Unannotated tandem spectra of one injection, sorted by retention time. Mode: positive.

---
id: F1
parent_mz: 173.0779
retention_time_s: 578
mz: [173.076,149.939,131.931,143.972,170.976,103.050,90.907,149.959,131.949,90.946,148.999,98.971]
intensity: [100,12,9,6,6,6,5,5,5,5,4,4]

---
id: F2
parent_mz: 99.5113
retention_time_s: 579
mz: [97.007,87.005,96.009,88.003,79.000,77.998,77.986,98.002]
intensity: [100,69,42,36,22,21,17,7]

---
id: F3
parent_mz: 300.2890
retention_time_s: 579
mz: [300.293,258.935,139.983,216.931,198.910,186.924,247.242,281.245,160.910,182.157,212.832,235.047,109.102,129.092,232.867,258.965,283.263,83.019]
intensity: [100,12,11,11,10,9,9,9,9,9,9,9,8,8,8,8,7,7]

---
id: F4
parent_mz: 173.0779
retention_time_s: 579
mz: [173.078,131.920,133.929,85.949,149.958,167.968,142.951]
intensity: [100,11,10,6,5,5,3]

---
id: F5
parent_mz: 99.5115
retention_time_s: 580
mz: [97.008,88.003,87.002,96.001,82.996,77.998,78.996,93.001,88.052,88.023,90.946]
intensity: [100,86,34,15,15,13,13,13,13,11,11]

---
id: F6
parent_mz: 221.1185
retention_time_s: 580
mz: [221.120,175.089,91.052,171.111,149.081,163.040,149.008,181.084,184.102,162.049,205.201,124.069,145.102,143.088,211.145,131.087,146.064,183.027]
intensity: [100,15,14,13,11,11,11,11,10,9,9,8,8,8,8,8,7,7]

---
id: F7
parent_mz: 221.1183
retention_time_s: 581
mz: [221.117,175.103,130.998,91.051,117.064,190.098,194.070,143.079,155.116,176.073,203.135,194.995,204.088,80.946,149.010,171.110,184.100,137.927]
intensity: [100,17,15,13,12,12,12,11,11,11,10,10,10,9,9,9,9,9]

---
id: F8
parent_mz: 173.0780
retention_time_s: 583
mz: [173.076,150.018,131.985,128.106,157.898,131.950,90.949,157.066,133.926]
intensity: [100,13,9,8,8,8,8,6,5]

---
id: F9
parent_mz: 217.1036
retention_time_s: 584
mz: [217.102,197.119,131.002,135.925,164.995,191.177,207.063,133.099,177.006,206.124,165.978,148.974,174.989,133.927,95.084,163.981,190.010,91.060]
intensity: [100,14,14,11,8,8,8,7,7,7,7,6,6,6,6,6,5,5]

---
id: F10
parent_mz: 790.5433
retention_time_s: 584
mz: [649.518,184.071,790.541,650.523,617.555,788.613,604.542,603.535,611.891,651.523,339.281,89.059,133.084,353.297,265.253,587.911,611.405,618.544]
intensity: [100,63,59,38,22,20,14,12,10,8,8,8,8,8,6,6,5,5]

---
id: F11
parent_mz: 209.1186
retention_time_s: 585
mz: [209.118,181.109,149.014,167.021,130.998,119.083,150.020,107.081,164.080,81.068,191.180,86.975,91.054,84.961,150.064,179.145,93.066,96.053]
intensity: [100,39,35,23,21,19,12,11,11,10,10,9,9,8,8,8,7,7]

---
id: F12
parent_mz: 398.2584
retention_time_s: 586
mz: [398.259,221.120,367.192,130.999,337.203,368.198,149.011,221.089,175.087,343.167,117.066,145.101,223.113,82.076,311.297,379.757,183.035,320.200]
intensity: [100,21,16,15,13,10,8,7,6,6,6,5,4,4,4,4,4,4]

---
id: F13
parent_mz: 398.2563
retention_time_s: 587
mz: [398.257,379.755,379.254,149.010,371.258,221.115,86.098,210.122,131.002,370.758,387.751,389.762,380.267,388.262,131.088,388.773,167.023,162.943]
intensity: [100,33,32,26,25,20,20,20,19,19,19,19,17,17,17,15,13,13]

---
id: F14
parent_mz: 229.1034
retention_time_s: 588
mz: [209.118,149.011,172.102,131.002,218.121,181.104,135.116,227.127,81.069,105.069,129.067,189.997,225.122,146.969,208.127,148.093,190.108,149.079]
intensity: [100,19,14,14,9,8,5,5,5,5,5,4,4,4,4,4,4,4]

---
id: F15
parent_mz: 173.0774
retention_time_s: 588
mz: [173.077,137.985,147.035,155.947,167.968,87.043,131.950,155.967]
intensity: [100,10,7,6,4,4,4,3]

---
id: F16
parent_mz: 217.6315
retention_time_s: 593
mz: [197.119,206.124,131.000,149.010,167.021,109.100,95.084,81.068,112.990,121.098,119.087,126.106,133.060,175.147,205.112,202.018,86.975,138.126]
intensity: [100,60,40,39,9,7,6,6,6,4,4,4,3,3,3,3,3,3]

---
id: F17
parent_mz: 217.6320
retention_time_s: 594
mz: [197.118,206.123,130.999,149.013,81.069,123.115,133.095,112.988,216.131,197.860,95.084,167.022,121.077,147.116,188.069,196.173,135.923,156.993]
intensity: [100,64,44,40,19,11,5,5,5,4,4,4,4,4,4,4,4,4]

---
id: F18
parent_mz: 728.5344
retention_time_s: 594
mz: [377.266,374.257,551.396,184.072,374.760,378.270,548.906,548.407,551.897,552.395,337.204,371.261,725.557,375.266,319.193,549.408,726.555,197.118]
intensity: [100,27,21,19,16,15,9,9,8,5,5,5,4,4,3,3,2,2]

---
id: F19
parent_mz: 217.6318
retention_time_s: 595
mz: [197.118,131.000,206.127,91.052,149.009,197.241,119.084,133.931,190.963,197.785,137.133,198.135,145.068,95.087,216.125,90.973,121.102,203.182]
intensity: [100,66,60,23,16,14,14,13,11,11,9,9,9,9,8,8,8,7]

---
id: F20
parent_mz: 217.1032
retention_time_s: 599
mz: [217.102,197.120,149.014,112.991,135.928,80.944,215.138,178.115,130.999,175.955,125.075,134.883,172.982,176.970,151.934,192.911,110.998,133.926]
intensity: [100,23,14,13,9,8,8,8,7,7,7,6,6,6,5,5,5,5]

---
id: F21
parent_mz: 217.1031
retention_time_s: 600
mz: [217.105,153.936,206.117,196.806,131.001,192.972,95.083,197.115,176.968,209.021,79.056,81.068,132.958,80.949,151.937,125.958,174.990,135.925]
intensity: [100,21,14,13,12,11,10,9,9,7,7,7,7,6,6,5,5,5]

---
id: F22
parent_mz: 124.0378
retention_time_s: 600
mz: [124.038,83.057,100.037,80.047]
intensity: [100,9,6,5]

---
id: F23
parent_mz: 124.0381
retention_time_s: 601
mz: [124.039,80.048,83.926,111.016,113.962,107.061,116.970]
intensity: [100,5,5,5,4,3,2]

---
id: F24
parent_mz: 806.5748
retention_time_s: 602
mz: [184.073,806.570,184.037,802.555,456.231,617.536,618.547,678.353,803.507,804.512,299.138,785.497,185.081,184.158,664.477,87.096,495.353,86.097]
intensity: [100,32,6,4,4,4,3,3,3,3,3,3,3,3,3,2,2,2]

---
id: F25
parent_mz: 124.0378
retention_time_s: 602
mz: [124.038,100.031,115.966,82.024,83.060,113.963]
intensity: [100,3,3,2,2,1]

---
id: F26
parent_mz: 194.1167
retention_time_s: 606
mz: [194.119,109.040,135.044,135.012,136.042,120.082,152.938,109.926,179.968,167.917,137.074]
intensity: [100,14,13,12,10,8,8,7,6,4,4]

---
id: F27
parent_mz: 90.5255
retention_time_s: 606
mz: [88.004,88.021,78.998,89.000,86.983,79.018,84.001,85.003,82.016,87.002]
intensity: [100,90,63,36,16,14,12,11,11,11]

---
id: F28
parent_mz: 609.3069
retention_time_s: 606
mz: [609.304,504.263,537.245,566.258,565.240,478.249,522.214,264.269,477.244,538.403,432.227,550.259,572.258,390.735,509.786,419.218,473.315,87.046]
intensity: [100,6,5,5,4,4,4,3,3,3,3,3,3,3,3,3,3,2]

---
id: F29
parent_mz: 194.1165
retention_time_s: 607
mz: [194.119,149.068,133.976,142.074,130.985,131.001,135.041,124.067,135.006]
intensity: [100,9,8,7,5,5,5,5,3]

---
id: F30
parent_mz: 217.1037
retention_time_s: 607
mz: [217.104,115.033,195.140,146.078,102.948,133.929,143.087,174.955,81.073,83.082,74.935,187.097,176.961,214.874,192.961,82.947,135.928]
intensity: [100,14,13,13,13,12,12,12,11,11,10,10,9,8,8,7,7]

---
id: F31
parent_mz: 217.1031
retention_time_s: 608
mz: [217.102,135.927,194.007,80.947,141.087,174.066,176.087,156.048,171.104,132.031,132.960,165.984,155.002,84.041,136.960]
intensity: [100,21,13,12,9,9,8,7,7,7,7,7,6,5,5]

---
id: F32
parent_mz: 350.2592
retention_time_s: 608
mz: [184.071,350.257,231.146,112.028,329.163,313.203,265.273,295.191,331.145,264.273,264.246,209.081,99.020,337.274,131.004,81.068,321.241,148.971]
intensity: [100,99,65,60,26,25,24,23,22,20,19,15,14,14,14,13,13,12]

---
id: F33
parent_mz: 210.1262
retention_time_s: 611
mz: [210.125,131.001,150.064,167.022,149.010,175.150,124.117,82.072,164.094,174.108,132.002,130.086,134.996,145.097,190.045,152.153,87.042,186.119]
intensity: [100,49,16,16,15,9,9,8,8,8,7,7,7,7,7,6,6,6]

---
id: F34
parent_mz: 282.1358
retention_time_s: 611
mz: [282.136,252.127,264.126,241.123,229.120,222.117,219.117,252.095,215.107,223.124,231.123,250.129,243.118,220.099,242.128,265.134,214.102,106.042]
intensity: [100,83,42,29,23,20,8,7,7,7,7,7,6,6,6,6,6,5]

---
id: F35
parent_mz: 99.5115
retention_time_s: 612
mz: [97.007,87.003,98.001,88.006,96.011,78.996,92.947]
intensity: [100,48,46,43,36,25,17]

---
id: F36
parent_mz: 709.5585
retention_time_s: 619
mz: [184.072,379.278,353.266,354.269,186.077,185.077,706.582,383.168,380.292,371.269,545.882,125.000,529.642,363.758,549.414,544.889,415.032,545.395]
intensity: [100,76,47,37,28,26,22,13,13,12,10,10,9,8,8,8,7,7]

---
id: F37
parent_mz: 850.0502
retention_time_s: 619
mz: [807.998,850.041,675.980,379.283,808.985,491.184,846.581,636.587,676.970,397.181,511.329,810.000,161.961,333.938,485.964,488.213,560.597,86.096]
intensity: [100,27,9,8,7,7,6,5,5,5,5,5,4,4,4,4,4,4]

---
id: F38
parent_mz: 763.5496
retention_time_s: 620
mz: [184.072,591.537,592.537,760.591,761.581,759.569,589.531,164.008,585.392,623.506,584.886,590.504,593.550,366.138,404.274,135.117,146.980,339.225]
intensity: [100,61,31,22,11,9,9,7,6,5,5,4,4,4,4,4,4,4]

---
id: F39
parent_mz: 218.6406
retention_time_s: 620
mz: [207.132,130.997,149.011,217.104,167.025,150.013,83.086,95.084,208.136,98.975,212.978,217.134,123.115,149.118,93.069,112.989,122.103,179.103]
intensity: [100,56,45,29,21,10,10,9,9,8,8,8,7,7,7,6,6,6]

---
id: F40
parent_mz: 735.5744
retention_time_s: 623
mz: [379.280,184.073,563.503,732.552,564.510,380.281,435.223,403.286,185.076,733.548,599.504,359.176,732.608,561.422,404.284,381.280,125.002,194.858]
intensity: [100,98,42,23,18,18,12,12,10,9,8,7,7,7,7,6,5,5]

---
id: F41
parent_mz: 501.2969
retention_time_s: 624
mz: [501.299,316.096,443.108,363.027,499.454,205.052,266.251,209.919,339.223,273.196,414.117,445.289,432.248,499.336,175.141,185.979,285.039,330.162]
intensity: [100,6,6,6,5,5,5,4,4,4,4,4,4,4,4,4,4,4]

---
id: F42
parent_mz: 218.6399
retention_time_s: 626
mz: [207.131,149.011,130.999,217.103,198.126,167.017,216.144,182.196,194.056,207.098,111.116,112.992,148.980,109.100,136.118,208.140,150.000,155.008]
intensity: [100,61,58,54,43,21,15,12,12,11,11,10,10,10,9,9,9,9]

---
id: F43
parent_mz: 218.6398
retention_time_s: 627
mz: [207.132,217.102,131.001,149.010,167.023,216.138,198.129,112.991,208.141,209.130,87.080,203.176,93.068,86.105,79.052,118.999,201.109,177.080]
intensity: [100,32,28,26,17,10,10,5,5,5,4,4,4,4,4,4,4,3]

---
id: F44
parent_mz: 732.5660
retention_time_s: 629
mz: [379.281,380.284,376.274,554.420,554.921,376.776,184.072,339.219,555.424,377.276,321.210,381.286]
intensity: [100,15,12,9,7,5,4,2,2,2,1,1]

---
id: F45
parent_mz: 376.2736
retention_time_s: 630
mz: [376.273,339.219,265.254,357.293,339.289,321.209,357.225,266.251,340.221,131.002,247.246,83.086,150.047,151.152,135.114,359.303,163.153,149.010]
intensity: [100,18,13,12,11,10,8,6,4,4,4,3,3,3,3,3,2,2]

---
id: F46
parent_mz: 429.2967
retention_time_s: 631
mz: [429.295,427.305,427.243,376.764,301.138,249.144,395.252,427.198,377.283,228.948,254.131,337.311,352.797,387.218,133.080,338.268,408.305,149.018]
intensity: [100,11,4,3,3,2,2,2,2,1,1,1,1,1,1,1,1,1]

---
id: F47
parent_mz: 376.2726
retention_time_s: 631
mz: [376.275,265.252,277.869,256.228,247.223,358.306,120.064,207.128,226.947,292.194,321.202,351.037,299.194,321.174,112.992,149.025,150.966,245.064]
intensity: [100,76,57,46,36,36,34,34,33,33,33,33,32,32,31,30,30,30]

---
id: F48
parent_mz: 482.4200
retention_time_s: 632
mz: [482.420,85.027,339.291,423.346,97.102,480.355,464.312,136.061,359.091,160.987,375.290,177.107,209.118,297.195,410.701,193.092,277.060,279.265]
intensity: [100,10,5,4,3,3,3,3,2,2,2,2,2,2,2,2,2,2]

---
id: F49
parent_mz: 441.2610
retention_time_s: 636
mz: [441.261,300.287,141.164,353.184,223.036,361.164,143.979,228.982,251.247,395.245,439.723,283.229,342.195,422.827,190.961,264.265,136.931,163.010]
intensity: [100,13,11,10,10,10,9,8,8,8,8,8,8,8,7,7,7,7]

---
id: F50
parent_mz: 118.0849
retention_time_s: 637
mz: [118.085,76.929]
intensity: [100,9]

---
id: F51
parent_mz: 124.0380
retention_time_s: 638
mz: [124.039,115.960]
intensity: [100,2]

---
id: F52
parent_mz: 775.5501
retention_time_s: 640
mz: [603.535,184.073,604.541,772.563,185.075,605.531,164.013,592.533,773.568,230.061,693.999,353.301,603.471,163.145,149.131,234.237,773.523,421.784]
intensity: [100,59,56,8,7,7,6,6,6,5,5,5,5,4,4,4,4,4]

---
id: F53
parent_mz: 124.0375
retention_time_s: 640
mz: [124.039,116.967,78.032,80.049,115.960,113.935]
intensity: [100,4,4,3,3,2]

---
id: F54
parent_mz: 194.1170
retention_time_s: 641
mz: [194.118,135.042,158.825,170.947,185.088,177.079,148.073,155.970,179.918]
intensity: [100,39,13,12,11,10,6,6,5]

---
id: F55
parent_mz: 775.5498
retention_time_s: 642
mz: [603.534,184.073,604.535,772.594,279.263,605.551,325.272,135.116,773.455,773.578,185.075,693.998,596.472,281.277,165.163,595.481,353.310,573.496]
intensity: [100,59,36,13,10,8,6,5,5,5,4,4,4,4,4,4,3,3]

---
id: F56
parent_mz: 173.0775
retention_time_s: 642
mz: [173.075,130.061,113.965,149.935,153.965,155.971,133.932]
intensity: [100,13,10,9,7,6,5]

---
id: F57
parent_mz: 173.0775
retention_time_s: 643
mz: [173.077,132.931,155.079,157.144,87.040,114.939,131.927,171.149,149.937,151.941]
intensity: [100,10,7,7,6,6,6,6,5,5]

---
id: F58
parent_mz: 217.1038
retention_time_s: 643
mz: [217.104,133.927,135.926,174.955,194.853,175.954,161.092,207.125,133.890,157.947,198.116,151.939,176.148]
intensity: [100,40,13,13,9,8,8,8,7,7,7,7,5]

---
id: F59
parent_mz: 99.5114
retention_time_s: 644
mz: [88.002,97.009,78.999]
intensity: [100,95,13]

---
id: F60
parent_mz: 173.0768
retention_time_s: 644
mz: [173.078,130.058,163.974,155.978,87.042,171.078,137.051,102.949,131.947,154.962]
intensity: [100,18,8,8,6,6,6,6,5,3]

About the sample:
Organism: Mus musculus
Mass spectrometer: maXis
Health: autism spectrum disorder model
Dataset: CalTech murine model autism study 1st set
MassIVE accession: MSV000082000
